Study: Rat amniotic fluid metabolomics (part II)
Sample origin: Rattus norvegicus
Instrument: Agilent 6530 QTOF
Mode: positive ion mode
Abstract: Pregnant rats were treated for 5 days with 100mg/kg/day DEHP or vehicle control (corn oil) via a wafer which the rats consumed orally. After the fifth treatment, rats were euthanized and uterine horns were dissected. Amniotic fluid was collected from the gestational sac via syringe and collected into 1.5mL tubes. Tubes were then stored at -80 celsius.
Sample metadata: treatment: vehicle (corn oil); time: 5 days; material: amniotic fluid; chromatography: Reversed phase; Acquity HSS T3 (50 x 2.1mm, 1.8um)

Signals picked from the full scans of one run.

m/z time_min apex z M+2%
190.049 4.87 5.6e3 - -
96.962 4.90 2.0e3 - -
136.041 4.90 1.9e3 - -
143.997 4.91 3.5e3 - -
143.034 4.91 2.1e3 - -
229.064 4.92 4.6e3 - -
177.515 4.92 1.9e3 - -
296.133 4.93 5.8e3 - -
275.049 4.93 3.1e3 - -
297.033 4.93 1.9e3 - -
132.004 4.96 3.5e3 - -
129.985 4.97 2.8e3 - -
256.116 4.98 3.9e3 - -
234.133 4.98 8.2e3 1 -
136.544 4.98 2.6e3 - -
157.057 4.98 2.0e3 - -
281.100 4.99 7.6e3 1 -
277.134 5.01 3.2e3 1 -
170.991 5.02 1.8e3 - -
167.013 5.03 9.4e3 - -
166.086 5.03 2.3e3 - -
143.999 5.04 3.4e3 - -
329.111 5.05 3.3e3 1 14
129.980 5.05 3.2e3 - -
126.984 5.06 7.8e3 - -
197.081 5.06 2.3e3 - -
127.987 5.09 1.9e3 - -
128.987 5.09 1.9e3 - -
143.032 5.12 2.0e3 - -
259.089 5.13 3.3e3 - -
184.996 5.13 2.1e3 - -
97.977 5.18 2.5e3 - -
144.008 5.18 2.8e3 - -
211.154 5.21 4.0e3 - -
116.036 5.21 1.8e3 - -
261.134 5.22 7.9e3 - -
262.133 5.23 2.1e3 - -
161.072 5.24 1.9e3 - -
140.170 5.28 2.5e3 - -
93.055 5.28 6.5e3 1 -
